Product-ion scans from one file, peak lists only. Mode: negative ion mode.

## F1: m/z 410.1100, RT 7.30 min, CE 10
m/z | Relative
209.0681 | 899
410.1086 | 999

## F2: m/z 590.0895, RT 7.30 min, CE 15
m/z | Relative
411.0286 | 999

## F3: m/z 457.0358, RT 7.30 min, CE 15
m/z | Relative
233.9860 | 57
277.9760 | 406
395.0564 | 28
411.0287 | 999

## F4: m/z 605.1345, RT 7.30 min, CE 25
m/z | Relative
178.0509 | 26
209.0680 | 999
303.0725 | 32
395.0564 | 120
426.0735 | 464
429.1045 | 43
605.1321 | 137

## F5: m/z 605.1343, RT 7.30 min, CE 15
m/z | Relative
178.0509 | 21
179.0548 | 6
209.0681 | 122
395.0571 | 9
404.0534 | 6
426.0735 | 58
429.1039 | 9
605.1320 | 999

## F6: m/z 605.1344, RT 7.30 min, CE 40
m/z | Relative
113.0242 | 26
194.0446 | 51
209.0680 | 999
234.0086 | 30
351.0666 | 32
395.0563 | 31
398.0785 | 100
400.0943 | 41
426.0735 | 133

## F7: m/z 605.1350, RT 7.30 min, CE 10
m/z | Relative
178.0506 | 7
209.0678 | 7
605.1327 | 999

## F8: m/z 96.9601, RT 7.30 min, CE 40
m/z | Relative
78.9589 | 395
79.9572 | 999
96.9600 | 899

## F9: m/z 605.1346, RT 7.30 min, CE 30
m/z | Relative
178.0509 | 20
209.0680 | 999
303.0726 | 24
395.0564 | 101
426.0735 | 366

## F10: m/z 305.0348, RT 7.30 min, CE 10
m/z | Relative
225.0771 | 9
305.0340 | 999

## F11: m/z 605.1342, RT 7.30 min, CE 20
m/z | Relative
178.0509 | 32
209.0680 | 999
395.0563 | 118
426.0735 | 519
429.1039 | 34
605.1319 | 938

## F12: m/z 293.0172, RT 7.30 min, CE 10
m/z | Relative
201.9940 | 7
229.0178 | 92
277.9924 | 6
293.0163 | 999

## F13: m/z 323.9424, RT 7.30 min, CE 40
m/z | Relative
134.0610 | 112
135.0643 | 33
146.8984 | 125
155.8987 | 24
159.9859 | 22
161.8939 | 40
162.8933 | 999
189.9961 | 51
206.0136 | 56
218.9805 | 28
219.9884 | 85
222.9298 | 21
231.9703 | 113
234.0086 | 269
261.9865 | 30
262.9940 | 55
263.0074 | 20
266.0275 | 22
267.0307 | 41

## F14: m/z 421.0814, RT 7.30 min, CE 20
m/z | Relative
113.0243 | 37
178.0509 | 29
242.0216 | 999
260.9850 | 23
377.0450 | 32
401.0738 | 63
421.0806 | 276

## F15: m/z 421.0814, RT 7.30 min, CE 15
m/z | Relative
113.0242 | 31
175.0248 | 25
178.0507 | 22
242.0216 | 850
401.0737 | 34
421.0805 | 999

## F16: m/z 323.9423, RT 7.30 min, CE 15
m/z | Relative
134.0610 | 21
161.8939 | 35
162.8933 | 888
178.0509 | 19
193.0354 | 24
201.9044 | 35
233.9862 | 87
234.0084 | 203
236.0242 | 32
266.0274 | 38
267.0307 | 40
277.9760 | 133
279.9515 | 244
323.9415 | 999

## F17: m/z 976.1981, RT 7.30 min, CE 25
m/z | Relative
178.0509 | 220
379.0916 | 100
395.0563 | 878
417.0380 | 37
574.1147 | 999
596.0963 | 49

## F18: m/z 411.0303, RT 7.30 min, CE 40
m/z | Relative
134.0611 | 61
159.9855 | 38
178.0510 | 37
189.9962 | 206
205.9911 | 50
209.0681 | 82
210.0721 | 52
215.9994 | 26
220.0068 | 69
222.9939 | 110
231.9704 | 115
264.0121 | 28
266.0277 | 999
307.0179 | 28
323.0492 | 570

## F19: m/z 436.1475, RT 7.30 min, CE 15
m/z | Relative
113.0242 | 12
175.0247 | 10
203.0020 | 5
391.0650 | 36
436.1463 | 999

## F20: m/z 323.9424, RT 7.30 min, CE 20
m/z | Relative
134.0610 | 29
161.8939 | 39
162.8933 | 999
193.0353 | 26
201.9043 | 22
231.9703 | 22
233.9863 | 101
234.0085 | 329
236.0244 | 33
266.0276 | 64
267.0307 | 101
277.9760 | 40
279.9515 | 242
306.0127 | 42
323.9415 | 260

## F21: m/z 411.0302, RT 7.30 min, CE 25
m/z | Relative
209.0681 | 63
210.0720 | 39
231.9704 | 91
249.9811 | 71
266.0276 | 83
310.0175 | 48
323.0492 | 999
367.0389 | 471
411.0287 | 257

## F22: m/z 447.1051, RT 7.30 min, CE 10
m/z | Relative
221.8419 | 17
222.0765 | 7
346.0931 | 14
447.1043 | 999

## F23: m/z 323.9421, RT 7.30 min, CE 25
m/z | Relative
134.0610 | 39
146.8984 | 37
161.8940 | 41
162.8933 | 999
178.0509 | 23
189.9961 | 28
231.9704 | 61
233.9863 | 96
234.0085 | 387
236.0243 | 28
263.0073 | 24
266.0275 | 81
267.0307 | 147
279.9515 | 176
306.0129 | 63
323.9416 | 55

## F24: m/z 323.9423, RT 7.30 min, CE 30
m/z | Relative
134.0610 | 52
146.8984 | 73
161.8940 | 40
162.8933 | 999
189.9960 | 40
219.9883 | 27
231.9703 | 68
233.9864 | 38
234.0085 | 352
262.9938 | 38
263.0074 | 34
266.0276 | 73
267.0307 | 131
279.9515 | 93
306.0127 | 51

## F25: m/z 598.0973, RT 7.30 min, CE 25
m/z | Relative
178.0509 | 32
257.9889 | 67
375.0472 | 101
419.0369 | 999

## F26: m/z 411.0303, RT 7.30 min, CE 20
m/z | Relative
209.0681 | 116
210.0720 | 77
231.9704 | 54
249.9810 | 76
310.0175 | 29
323.0492 | 479
367.0389 | 666
368.0417 | 13
411.0288 | 999

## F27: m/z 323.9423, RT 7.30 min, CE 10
m/z | Relative
134.0610 | 5
161.8938 | 6
162.8933 | 178
178.0509 | 7
194.0458 | 6
201.9043 | 12
233.9711 | 8
233.9857 | 16
234.0084 | 26
236.0244 | 6
261.9767 | 10
266.0275 | 8
277.9760 | 129
279.9515 | 46
323.9415 | 999

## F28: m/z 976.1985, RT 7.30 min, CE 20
m/z | Relative
178.0509 | 59
379.0914 | 138
395.0560 | 100
574.1146 | 999
596.0967 | 47

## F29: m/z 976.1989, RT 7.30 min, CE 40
m/z | Relative
134.0610 | 62
178.0509 | 223
234.0086 | 229
236.0242 | 33
243.0089 | 89
317.0093 | 73
324.0557 | 44
351.0665 | 366
377.0460 | 41
395.0563 | 999
417.0382 | 26

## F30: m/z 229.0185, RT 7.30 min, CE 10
m/z | Relative
149.0608 | 56
229.0178 | 999

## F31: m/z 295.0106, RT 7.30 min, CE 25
m/z | Relative
85.0652 | 39
96.9594 | 119
113.0601 | 28
115.0394 | 78
157.0500 | 24
175.0606 | 999
176.0639 | 60

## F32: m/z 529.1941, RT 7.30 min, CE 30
m/z | Relative
104.0352 | 65
113.0243 | 44
173.0455 | 55
178.0510 | 73
179.0349 | 39
209.0680 | 28
223.1089 | 72
241.1195 | 68
254.1511 | 24
266.1513 | 95
284.1618 | 22
288.1333 | 45
298.1411 | 273
309.0054 | 28
310.0086 | 35
320.1231 | 778
328.1517 | 496
330.0302 | 23
345.0772 | 25
350.1337 | 999
353.0884 | 63
400.0717 | 34

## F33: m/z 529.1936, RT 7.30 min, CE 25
m/z | Relative
104.0351 | 20
178.0509 | 33
241.1193 | 23
266.1513 | 23
298.1410 | 78
320.1231 | 209
328.1515 | 414
350.1336 | 999
353.0883 | 68
400.0714 | 21

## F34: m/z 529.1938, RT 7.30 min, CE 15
m/z | Relative
328.1517 | 150
350.1337 | 999
353.0880 | 30
529.1917 | 51

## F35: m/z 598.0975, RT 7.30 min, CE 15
m/z | Relative
419.0369 | 999

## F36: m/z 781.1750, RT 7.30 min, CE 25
m/z | Relative
178.0510 | 999
379.0915 | 621
401.0751 | 47

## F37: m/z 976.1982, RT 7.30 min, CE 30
m/z | Relative
178.0509 | 167
351.0666 | 37
395.0562 | 999
417.0387 | 31
574.1146 | 219

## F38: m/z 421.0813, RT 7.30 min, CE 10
m/z | Relative
113.0240 | 9
175.0245 | 16
178.0508 | 15
242.0215 | 154
421.0801 | 999

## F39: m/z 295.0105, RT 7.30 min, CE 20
m/z | Relative
96.9593 | 84
115.0393 | 21
175.0605 | 999
176.0640 | 60
295.0102 | 85

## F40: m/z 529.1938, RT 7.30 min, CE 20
m/z | Relative
320.1231 | 40
328.1517 | 288
350.1336 | 999
353.0882 | 55

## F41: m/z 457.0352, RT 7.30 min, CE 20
m/z | Relative
178.0504 | 25
231.9698 | 22
233.9855 | 219
277.9754 | 341
323.0485 | 28
367.0380 | 117
395.0559 | 35
411.0282 | 999
412.0313 | 78

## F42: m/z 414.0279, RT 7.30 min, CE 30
m/z | Relative
86.9385 | 37
87.9363 | 36
113.0242 | 34
160.0403 | 222
178.0509 | 50
190.9783 | 39
192.9579 | 24
192.9942 | 44
217.9881 | 148
218.9880 | 52
218.9985 | 25
219.9823 | 27
223.0049 | 21
233.9707 | 53
234.9685 | 999
252.9792 | 40
261.9773 | 63
262.9866 | 67
269.0258 | 657
326.0472 | 520
370.0371 | 115
414.0269 | 39

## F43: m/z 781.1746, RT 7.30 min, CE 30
m/z | Relative
134.0609 | 37
178.0509 | 999
379.0918 | 145

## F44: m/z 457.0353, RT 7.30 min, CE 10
m/z | Relative
277.9756 | 244
395.0563 | 23
410.0197 | 24
411.0283 | 999
412.0317 | 82

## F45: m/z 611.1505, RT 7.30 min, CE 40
m/z | Relative
178.0507 | 22
194.0445 | 21
209.0680 | 999
231.9702 | 28
266.0275 | 23
323.0490 | 92
337.0779 | 20
357.0839 | 50
381.0674 | 63
401.0736 | 20
432.0913 | 43

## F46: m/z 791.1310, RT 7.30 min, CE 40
m/z | Relative
134.0608 | 22
160.0402 | 42
178.0510 | 56
231.9702 | 218
234.0085 | 45
243.0092 | 24
249.9810 | 78
266.0275 | 143
310.0173 | 55
323.0490 | 999
349.9873 | 30
351.0664 | 53
367.0387 | 377
395.0564 | 87
411.0284 | 219
425.0343 | 29
433.0075 | 36
434.0353 | 38
451.0140 | 108
460.0142 | 36
542.0921 | 35
568.0716 | 54

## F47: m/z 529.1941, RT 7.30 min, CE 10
m/z | Relative
328.1519 | 61
350.1336 | 999
529.1919 | 389

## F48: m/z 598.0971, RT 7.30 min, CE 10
m/z | Relative
419.0369 | 999
598.0966 | 50

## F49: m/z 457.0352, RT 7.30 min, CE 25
m/z | Relative
113.0237 | 27
178.0504 | 68
231.9699 | 146
233.9855 | 606
249.9805 | 51
277.9754 | 292
323.0486 | 297
367.0383 | 458
368.0413 | 26
395.0559 | 49
411.0282 | 999
412.0313 | 71

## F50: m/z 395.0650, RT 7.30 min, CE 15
m/z | Relative
178.0510 | 999
234.0086 | 217
351.0675 | 795

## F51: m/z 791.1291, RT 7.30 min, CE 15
m/z | Relative
410.0196 | 37
411.0285 | 999
433.0106 | 347
574.1144 | 92
590.0861 | 58
612.0667 | 259

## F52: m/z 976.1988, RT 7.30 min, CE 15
m/z | Relative
178.0507 | 22
379.0913 | 188
574.1146 | 999

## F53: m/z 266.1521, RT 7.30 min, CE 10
m/z | Relative
223.1091 | 10
223.1453 | 14
266.1513 | 999

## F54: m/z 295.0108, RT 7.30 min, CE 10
m/z | Relative
96.9595 | 27
175.0607 | 579
176.0642 | 35
206.0429 | 20
233.0097 | 14
248.8462 | 14
295.0103 | 999

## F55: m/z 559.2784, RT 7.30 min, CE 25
m/z | Relative
85.0291 | 20
113.0243 | 175
114.0272 | 25
175.0248 | 85
178.0509 | 64
193.0353 | 38
207.0299 | 40
209.0679 | 70
218.0308 | 21
379.0794 | 319
380.0814 | 999
381.0666 | 617
383.0625 | 29
383.0981 | 60
559.2763 | 779

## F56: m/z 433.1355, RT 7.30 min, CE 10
m/z | Relative
88.9869 | 8
96.9590 | 7
209.0673 | 9
224.8465 | 8
321.0451 | 7
375.0951 | 6
433.1349 | 999

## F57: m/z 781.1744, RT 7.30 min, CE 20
m/z | Relative
178.0509 | 291
379.0913 | 999
401.0748 | 33

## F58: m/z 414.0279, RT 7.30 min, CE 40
m/z | Relative
85.9445 | 124
86.9385 | 144
87.9363 | 344
101.9394 | 70
112.9317 | 47
129.9343 | 55
132.0454 | 58
134.0610 | 97
160.0403 | 395
161.9758 | 165
178.0509 | 135
190.9784 | 176
192.9943 | 224
206.9735 | 70
208.9892 | 77
217.9890 | 317
218.9982 | 345
223.0049 | 50
234.9686 | 999
262.9879 | 267
269.0258 | 876
326.0472 | 159

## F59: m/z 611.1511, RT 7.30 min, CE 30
m/z | Relative
178.0510 | 28
209.0680 | 999
323.0491 | 28
366.0297 | 31
367.0389 | 38
381.0676 | 51
401.0738 | 106
411.0289 | 65
432.0927 | 59

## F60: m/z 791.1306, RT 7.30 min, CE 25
m/z | Relative
367.0388 | 46
395.0567 | 36
411.0287 | 999
433.0108 | 160
574.1149 | 20
612.0617 | 112

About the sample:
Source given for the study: Homo sapiens
Project: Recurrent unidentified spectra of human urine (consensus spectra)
